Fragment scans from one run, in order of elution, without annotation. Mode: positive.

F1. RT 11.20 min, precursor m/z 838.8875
99.0790 5
126.8775 5
136.0364 6
146.9826 30
158.9632 12
175.1226 5
226.9512 100
275.1534 5
280.2734 5
294.2076 6
294.9332 5
323.1579 6
362.9264 13
411.1086 6
430.9109 26
432.9028 5
449.2214 6
451.3242 6
498.9068 17
499.8906 5
518.3505 9
566.8888 25
567.9014 7
585.4297 6
631.5670 14
631.6646 7
632.5618 7
634.8690 19
653.5492 7
654.5488 11
667.0345 5
700.8214 7
702.8598 26
704.8729 8
772.7288 6
836.6141 37

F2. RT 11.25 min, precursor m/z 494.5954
158.9685 27
181.0867 26
184.8897 19
226.9523 100
240.2727 27
254.2844 22
277.7868 21
294.9347 23
358.9191 20
362.9320 39
418.3130 26
430.9131 26
454.1604 20
455.1320 23
456.3194 14
470.5473 23
492.4479 27
492.5495 38

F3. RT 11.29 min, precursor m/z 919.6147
118.1244 15
146.9800 15
175.0385 18
226.9500 49
242.9279 19
298.2697 16
362.9258 33
371.8289 21
409.3798 17
461.2153 16
466.2374 24
476.2662 37
478.2700 16
498.9002 30
503.2370 43
515.2416 16
531.2395 35
532.2488 29
537.2556 24
545.2134 15
551.2664 35
559.2340 37
582.8785 15
591.2598 89
592.2592 41
604.2672 17
606.2352 23
640.2860 19
641.2832 16
661.8084 15
677.2900 100
679.3054 16
781.7220 20
789.9775 16
853.5171 18
917.5706 72

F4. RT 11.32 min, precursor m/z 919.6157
83.9672 16
226.9517 42
227.9535 14
244.9232 14
252.8686 14
371.8904 14
430.9189 22
447.9112 14
476.2531 30
503.2393 34
504.2471 18
531.2383 36
545.9387 14
549.2634 15
551.2661 39
552.2704 22
559.2377 23
591.2639 100
592.2595 50
593.2522 23
594.2668 14
639.2770 18
659.2850 48
660.2860 26
677.3019 40
678.3019 21
765.8308 14
789.9932 36
790.0620 22
833.5480 28
850.7292 15
856.8343 15
888.5435 14
900.5812 14
902.5570 19
917.5869 33

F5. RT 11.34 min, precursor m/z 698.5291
90.9783 10
158.9603 30
226.9509 100
294.9420 11
311.2928 11
362.9266 24
430.9069 28
459.2856 13
485.7421 12
491.9191 11
496.8169 12
498.8937 17
534.8459 10
566.8873 57
589.3741 11
591.8339 12
601.4235 10
629.1069 15
634.8807 20
645.4475 15
660.4780 10
664.4113 11
669.4600 10
687.5261 11
688.9916 11
694.1790 10
695.5690 11
695.9893 13
696.4561 14
696.4864 10
696.5457 12
696.5823 24
696.6801 12
697.0012 14

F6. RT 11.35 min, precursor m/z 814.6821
120.0090 6
158.9621 7
184.0724 100
185.0716 7
200.9478 7
226.9504 19
238.9126 6
252.8748 6
268.9677 10
302.2137 7
320.8573 6
333.1936 6
362.9292 9
378.9148 7
401.9413 7
405.9286 7
415.2912 6
417.2847 7
431.5296 8
447.3257 6
447.9042 8
474.9310 10
539.2512 6
546.8593 6
616.7405 7
631.8049 6
677.7778 7
739.1174 6
749.5081 6
753.5577 12
810.5293 8
810.8069 12
811.0223 8
811.5097 6
811.7834 6
812.5304 6

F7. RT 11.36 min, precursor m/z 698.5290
158.9716 25
217.1810 10
226.9510 100
292.9602 12
294.9834 13
320.8624 10
352.7978 9
362.9255 16
369.1404 11
404.9132 9
406.3461 8
422.8685 8
430.9143 30
439.2863 8
446.7120 9
488.7823 12
494.1376 9
496.9239 8
498.8993 24
516.9136 10
541.9153 11
553.7733 8
556.8071 9
566.8878 35
617.6212 9
634.8353 11
634.8776 11
635.9087 10
637.9376 11
655.5172 9
669.4612 15
682.4855 10
696.0054 11

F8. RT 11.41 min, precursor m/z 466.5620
158.9608 77
179.9640 47
214.2535 46
226.9501 100
242.2458 54
256.2686 64
265.9629 65
270.2736 60
330.1746 73
331.0031 59
393.0978 62
398.9307 47
423.6825 63
463.2299 47
463.2642 73
463.3070 74
464.5130 64

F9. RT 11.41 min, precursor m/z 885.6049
147.1223 21
198.9752 32
226.9537 82
270.9741 22
320.8690 22
362.9266 21
369.2163 20
371.1842 21
441.3023 20
472.8990 21
477.2319 28
485.2311 20
498.9015 26
515.9105 26
531.2360 47
532.2366 25
541.2151 26
550.9336 21
559.2487 29
560.2403 29
562.5872 22
591.2559 85
592.2603 27
593.3157 20
604.4624 22
608.2567 32
609.2695 100
610.2729 68
611.2620 40
800.7126 21
818.5649 21
825.5276 36
826.5449 24
872.6030 21
883.6126 29
883.7969 35

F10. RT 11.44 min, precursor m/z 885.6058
158.9653 56
226.9509 84
348.3412 25
352.2069 29
362.9305 26
379.9184 26
411.9118 25
430.9279 36
459.2213 26
499.3079 25
501.3557 25
503.2552 26
518.1575 25
522.6022 40
531.1061 26
531.2499 53
534.2152 28
548.2370 55
549.2431 55
551.2589 34
559.2265 43
583.8761 55
591.2609 93
592.2612 53
603.5331 27
608.2614 40
609.2712 100
610.2709 60
706.8871 38
709.3758 26
821.5242 33
825.5168 25
827.5504 61
881.6457 31
881.7756 25
883.5844 44

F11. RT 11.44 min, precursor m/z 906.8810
63.9961 7
148.9842 9
158.9631 12
226.9525 100
294.9401 13
294.9726 8
303.1383 7
361.3363 8
362.9233 43
380.3801 9
430.9151 13
431.9195 7
498.8973 9
519.2463 9
520.2469 19
557.2414 9
559.1469 8
566.8979 21
587.2563 8
599.2145 8
606.2689 12
607.2797 8
614.2471 9
633.2780 13
634.8763 23
637.2983 8
702.8606 40
742.8815 9
770.8532 18
826.5203 11
836.6077 9
838.8206 8
886.5975 9
887.5497 9
903.5573 50
904.5715 36

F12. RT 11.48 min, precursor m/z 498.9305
90.9737 8
126.8309 10
146.1084 10
147.1252 9
158.9650 47
160.9723 14
181.1225 7
184.8884 9
199.1107 9
218.9152 9
226.9514 100
227.9720 8
243.1148 8
280.3045 7
294.9391 12
327.8875 8
362.9250 31
364.0473 8
364.9287 8
366.0448 6
388.8457 5
430.9180 31
433.0246 7
463.2703 8
491.9251 9
494.5635 7
495.5573 8
496.3075 6
496.5707 10
496.8362 11
497.3517 6

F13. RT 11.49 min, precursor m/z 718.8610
122.1003 37
158.9689 69
172.9758 26
177.0006 24
226.9495 50
230.9260 25
243.9368 25
265.9639 27
267.0815 24
280.1546 25
294.9357 30
311.1393 27
315.2243 23
388.8382 24
412.8469 26
446.8812 25
447.9076 53
449.8940 29
454.1712 31
459.7606 28
476.3604 25
483.5359 29
515.9022 51
546.8890 31
576.5565 37
607.9531 27
609.3817 31
619.7855 31
636.9493 23
647.5595 32
653.0450 25
687.6171 24
715.6070 49
715.6814 27
716.6635 31
716.7958 100

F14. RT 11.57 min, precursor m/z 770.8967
90.9749 8
158.9643 25
200.8669 7
205.0454 8
226.9520 100
227.9614 7
235.1272 8
236.1351 9
263.1257 7
268.9516 7
270.9689 10
294.9482 8
298.9139 7
315.1080 7
343.1886 8
362.9253 32
362.9778 9
375.9049 7
409.2728 9
430.2892 8
430.9159 37
431.9257 12
468.5322 7
472.9316 8
473.0831 8
498.8985 55
499.9042 11
550.1005 7
566.8901 30
634.8801 28
635.8885 8
635.9308 8
701.3706 11
702.7330 9
702.8608 9
768.8708 7

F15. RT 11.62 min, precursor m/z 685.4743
158.9661 25
216.9179 31
226.9511 100
326.0743 29
335.0101 32
371.1094 26
399.1871 29
406.2071 28
413.2154 26
414.8917 28
442.2540 25
447.8793 28
457.8261 26
491.0169 29
496.2781 28
551.4316 35
552.3338 25
571.4650 32
612.3383 31
650.8864 37
651.4043 29
677.5167 29
683.4459 64

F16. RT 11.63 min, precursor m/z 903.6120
135.0034 9
146.9824 19
158.9614 11
216.9326 10
218.0771 10
226.9505 100
294.9389 18
320.8707 11
362.9303 29
372.8903 11
427.9592 9
430.9088 24
431.9139 11
447.9003 15
498.8980 37
500.9348 10
505.2149 10
533.2756 10
538.2269 9
548.2800 11
566.8874 26
596.8527 10
613.2643 10
631.2571 16
634.8723 17
662.3079 12
702.8615 36
770.8193 11
816.7823 11
817.0042 9
836.6189 18
837.6103 14
843.5739 9
899.6745 13
901.5402 15
901.7854 10

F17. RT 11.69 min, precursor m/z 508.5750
135.0475 22
158.9636 45
226.9516 28
235.1297 28
256.2618 100
256.2975 24
257.2602 40
282.3100 35
284.2925 62
296.3284 25
298.3047 23
298.9133 24
303.9019 23
310.3077 23
341.2002 22
353.0935 23
359.8863 22
371.1540 42
371.3578 29
373.1661 22
376.9427 26
414.7611 24
417.4707 24
417.9810 23
437.1484 26
439.1450 33
441.2868 22
441.3286 24
443.0400 21
451.7699 23
460.2339 22
465.5211 21
482.3368 29
504.8069 23
506.3326 25
507.0493 28

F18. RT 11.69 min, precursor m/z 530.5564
99.0357 25
148.8171 22
158.9673 55
226.9528 100
227.9568 46
259.9073 29
268.3086 22
277.1879 27
362.9315 37
380.2881 28
402.8243 24
463.1927 29
465.1991 22
469.8028 21
507.2861 19
528.5101 28
528.5423 70
528.8264 25

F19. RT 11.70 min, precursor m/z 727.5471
226.9502 4
685.4348 100
685.5672 2
686.4374 59
687.4409 12
688.4483 3

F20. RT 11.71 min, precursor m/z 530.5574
156.9156 7
158.9586 7
162.9956 9
226.9517 100
227.9537 8
229.9559 8
235.1418 7
268.9571 7
280.0609 6
282.3132 8
294.9323 8
354.8979 7
362.9219 15
374.8862 7
385.1774 8
403.2116 8
430.9193 6
437.8073 9
456.9439 6
469.5568 9
473.7487 8
496.3344 7
517.4841 6
524.8479 8
525.2856 6
528.4307 8
528.5367 11

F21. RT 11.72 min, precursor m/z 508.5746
102.0967 16
149.1327 14
158.9612 17
181.1248 17
226.9526 27
237.0191 17
256.2631 100
257.2692 21
282.3132 15
284.2969 57
298.3046 13
304.8896 15
307.9076 13
312.3247 11
326.3411 23
332.9218 15
340.1716 14
355.2692 13
356.3690 19
357.3839 13
371.1676 11
413.4247 12
427.1557 16
436.9791 14
439.1465 28
440.1552 12
444.9099 15
457.0035 15
472.9434 14
492.5464 11
506.5267 14
506.7085 14

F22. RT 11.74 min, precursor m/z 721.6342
158.9653 14
212.9792 10
226.9492 32
227.9570 8
232.1249 8
243.1209 9
272.2837 8
308.8829 8
310.9883 11
364.9362 11
369.0456 8
371.1664 9
379.9237 10
380.9061 8
420.8870 11
422.2516 9
430.3660 8
437.3256 12
446.8866 10
447.9027 21
450.1387 8
474.9021 8
488.8825 8
498.9089 7
569.6152 8
587.0190 10
617.3405 8
678.5572 10
685.4354 100
705.4937 8
715.0128 14
717.4626 9
718.8191 32
719.5770 65
719.8142 24

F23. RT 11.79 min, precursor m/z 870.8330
70.9507 8
146.1132 9
158.9658 8
181.0822 9
226.9511 100
227.9551 9
242.9363 15
265.9768 9
322.8622 11
354.8984 8
361.2053 8
362.9270 25
430.9124 49
431.9155 9
447.3482 10
466.5327 9
488.9064 8
498.9016 22
503.2472 14
507.1303 11
533.5781 11
566.8858 23
568.8984 8
572.7731 9
634.8885 8
635.9050 8
654.5611 9
657.4917 9
755.7393 8
804.2613 9
811.7560 8
866.7555 10
867.5616 11
867.7233 16
868.0272 9
868.5589 17

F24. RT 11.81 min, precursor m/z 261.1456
121.9662 63
144.8843 88
174.7969 51
177.0455 68
178.9916 72
188.9913 66
190.9769 82
192.1750 51
207.1391 74
219.0447 57
233.1508 72
234.0023 63
259.1050 100

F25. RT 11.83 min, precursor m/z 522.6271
163.1102 40
166.0869 40
172.2020 40
184.8891 63
216.9264 64
226.9532 38
227.0326 37
270.3170 100
272.3297 42
282.3208 47
285.9728 35
349.2642 40
372.1523 41
391.3967 35
430.9194 39
439.6793 43
449.2357 43
453.1709 40
455.3338 39
456.4087 39
465.5129 42
476.5166 44
489.2981 48
499.7011 35
516.6613 37
519.1792 43
519.3289 44
519.5320 35
520.5846 78

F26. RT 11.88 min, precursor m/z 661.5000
117.0696 21
161.0633 20
171.0369 19
184.8882 38
225.0761 37
226.9470 68
230.9381 27
251.0185 20
265.0659 29
294.9431 29
320.8633 32
322.8553 21
352.8959 20
377.1823 23
388.8504 31
420.8832 19
437.2156 42
449.4848 31
467.0902 21
489.2632 21
489.3160 29
492.5478 24
522.9997 20
543.5439 29
549.3344 100
552.3147 21
563.6379 21
590.5539 20
594.9965 22
615.3945 20
629.1093 21
638.8461 19
657.3638 20
658.4772 24
658.5845 32
658.9164 20

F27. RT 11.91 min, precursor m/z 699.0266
44.9935 8
79.9789 11
135.0524 10
158.9617 24
209.0425 12
226.9514 100
227.9632 10
291.9130 7
294.8851 7
294.9374 7
362.9274 22
371.1591 7
420.8915 9
425.1251 7
429.8589 10
430.9099 62
432.9173 8
462.8853 8
486.9888 10
489.0697 10
498.8981 25
555.2416 8
564.8151 8
565.1461 7
566.8875 64
567.8925 7
634.8622 12
640.9485 8
643.5557 7
654.5770 8
655.3511 8
669.4602 8
695.6437 8
696.4985 8
696.6661 14
697.4782 7

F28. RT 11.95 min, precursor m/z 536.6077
129.9825 50
158.9567 38
226.9515 70
254.2855 42
264.9820 34
265.9612 40
270.3079 36
282.2908 50
282.3185 27
283.3146 36
284.2937 100
285.2957 35
337.8097 39
356.0810 41
394.8735 39
401.9394 36
403.0372 36
415.7030 41
418.7759 34
432.4583 38
438.2669 36
471.3452 44
489.8583 37
497.2764 38
512.1987 35
533.3416 37
533.5656 48
533.8284 33
533.8643 84
534.3326 44
534.4254 46
534.8395 42

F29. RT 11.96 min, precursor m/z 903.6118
146.9818 8
158.9660 15
226.9514 100
294.9367 17
310.3156 7
332.1718 8
335.2216 7
362.9263 38
430.9116 21
459.2368 7
472.0583 7
495.2284 7
498.9068 12
515.2507 17
516.2714 10
521.2681 7
537.2258 9
575.2656 17
576.2591 10
587.2999 13
613.2450 8
634.8791 32
654.5457 8
661.3082 16
662.3132 11
702.8623 22
709.8571 7
770.8514 21
777.5698 11
836.6167 10
838.6402 8
838.8408 7
873.5325 8
885.5676 9
901.5635 8
902.1003 7

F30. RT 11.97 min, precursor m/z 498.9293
90.9749 3
146.1158 3
158.8362 4
158.9415 3
158.9632 15
189.1254 4
203.0444 3
204.1745 3
224.9340 3
226.7361 3
226.9517 100
227.9302 4
227.9592 4
259.0200 3
266.9419 2
292.7500 3
292.9611 3
294.9395 8
295.9420 3
331.7184 3
362.9264 24
373.2246 3
430.9166 8
452.4897 3
455.3683 4
457.3450 3
463.0652 3
463.7377 3
495.5733 6
495.7639 2
495.8437 3
496.2621 3
496.3137 3
496.5464 8
496.8402 3
497.2776 2

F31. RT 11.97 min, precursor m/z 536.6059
123.1184 69
158.9653 36
162.9376 51
197.0888 39
226.9497 58
251.1227 41
253.2558 48
254.2794 34
256.2603 39
265.9642 37
268.3022 38
282.3123 43
284.2924 100
285.2925 37
299.3063 52
306.7084 36
313.3478 52
326.3479 44
369.1995 41
371.1516 36
372.1605 37
430.9158 37
453.7901 39
471.8115 49
482.5364 41
487.2672 38
489.8029 30
533.3202 34
533.5184 30
533.8271 40
534.5659 72

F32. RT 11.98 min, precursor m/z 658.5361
122.0960 24
137.0602 24
151.0811 24
151.1251 26
158.9691 31
180.0744 23
216.9326 25
224.8016 31
225.0768 100
226.9517 34
233.9052 28
266.0810 28
305.1700 24
319.1761 23
362.9172 23
377.1921 44
385.1745 29
416.2358 25
434.2575 45
456.8345 28
456.9409 24
463.3693 26
489.3171 66
503.1283 22
510.9381 22
540.3525 28
544.3564 26
546.3742 45
549.3420 35
550.3623 32
558.6699 32
590.4962 24
601.4456 61
602.4389 42
656.4740 59
656.8090 23

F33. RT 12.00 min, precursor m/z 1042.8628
146.1180 8
176.1491 10
226.9514 100
227.9527 22
243.9438 11
300.1982 9
313.1678 9
318.9483 9
362.9257 70
377.2213 11
406.1143 9
406.9529 9
430.9115 31
431.9177 11
431.9899 9
455.1046 9
466.9136 9
498.8939 18
508.5383 9
634.8618 21
653.5648 10
660.5823 8
693.3950 11
702.8593 13
770.8414 23
778.5896 8
836.6138 10
839.6264 10
904.6187 16
906.8277 18
940.8273 9
971.8501 13
974.8011 9
977.6154 9
978.3932 12
1042.8496 9

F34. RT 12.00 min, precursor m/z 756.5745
132.9859 49
144.1356 34
158.9613 70
176.1438 46
216.9163 32
226.9503 100
228.9525 36
249.1900 33
285.0518 33
336.9355 47
362.9257 63
363.3642 32
367.9722 34
391.2235 37
421.9492 37
430.9149 64
455.3891 37
472.2761 38
552.9319 42
566.8878 48
575.4337 37
602.5533 33
634.8617 35
642.8991 35
666.5746 37
684.4481 38
685.0730 40
696.5095 40
711.3884 44
712.3813 65
713.3787 88
716.9990 38
749.5323 32
753.5586 56
754.4360 57
754.8916 38

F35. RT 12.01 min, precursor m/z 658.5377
165.0627 36
179.0662 27
183.0611 30
197.0801 25
207.0664 25
225.0746 100
226.0803 25
226.9534 72
254.8731 27
272.2016 37
320.8560 27
323.8499 30
355.2059 25
404.9282 28
430.9146 28
435.2510 25
456.8510 35
488.8801 27
490.3184 31
495.2628 31
524.9033 25
525.3046 26
546.3771 60
547.3785 59
549.3457 38
550.3376 40
558.5515 48
566.8783 35
577.6075 27
601.4475 47
602.4360 35
602.4777 33
608.9052 26
634.8600 34
643.5501 29
656.6078 38

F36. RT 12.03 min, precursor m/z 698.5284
128.1453 10
158.9597 29
200.9541 7
226.9518 100
227.0086 9
227.9512 8
228.2696 8
266.1132 8
270.9883 11
294.9386 12
311.2945 8
325.9445 9
357.2114 10
362.9306 30
363.2504 8
422.8940 11
428.9348 7
430.9149 59
432.9086 8
460.3965 7
498.9022 25
557.3484 7
561.5231 7
564.9612 9
565.1409 9
566.8895 24
567.0095 10
567.8927 8
569.3115 7
626.8201 8
626.8998 8
634.8914 11
667.5530 8
695.3299 9
696.6564 10
696.9837 10

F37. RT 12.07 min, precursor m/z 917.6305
226.9530 100
227.9554 24
242.9246 58
277.2149 26
315.1114 24
353.0604 21
362.9435 27
483.3524 24
504.2489 26
537.2602 24
542.0650 23
548.2397 26
549.5031 24
551.2639 52
552.2720 61
552.3849 29
553.2722 34
562.2593 26
591.2566 23
607.2697 24
609.2936 22
620.9506 24
621.2808 43
634.8798 29
638.1956 24
639.2764 83
703.8660 26
732.2064 24
778.8844 24
780.8126 25
825.9750 24
853.5492 25
854.5378 24
859.5477 22
913.6863 25
915.0573 23

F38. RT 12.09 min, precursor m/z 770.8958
80.0180 6
158.9641 17
159.9665 6
226.9500 100
227.9576 8
237.2217 7
265.9574 6
294.9385 7
315.1571 7
351.3088 8
362.9243 30
364.9276 6
365.3394 6
365.9520 7
420.2546 8
430.9119 28
431.9204 9
432.9707 6
441.7723 11
445.3345 6
454.1712 7
492.9849 7
496.9471 7
498.8980 63
499.8991 8
500.9118 11
523.6049 6
566.8891 42
567.8849 9
569.6576 7
628.7746 7
634.8753 26
641.1697 8
670.5467 7
702.8732 11
727.4806 6

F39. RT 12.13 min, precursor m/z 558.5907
105.9609 35
140.9590 42
147.9832 37
158.9661 38
205.1476 41
217.1197 42
218.9149 36
226.9529 100
274.1879 36
345.0558 45
352.9001 38
354.8944 33
362.9431 41
405.9776 42
420.8769 37
443.4255 38
480.9266 34
491.5628 39
524.3605 38
526.8194 36
553.5632 50
555.3016 47
555.3884 50
555.8460 84
556.3555 50
556.4791 36
556.7984 45

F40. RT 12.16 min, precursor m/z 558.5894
148.9411 69
216.9211 100
226.9523 80
297.1275 73
405.1928 80
423.8974 73
430.9112 64
457.3278 64
521.8400 95
546.9545 67
555.3868 93
555.5581 64

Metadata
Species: Cyanobacteria
MS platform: maXis
Preparation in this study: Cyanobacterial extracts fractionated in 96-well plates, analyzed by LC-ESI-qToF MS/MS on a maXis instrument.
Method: LC-ESI-qToF MS/MS, maXis
Dataset: Cyanobacteria
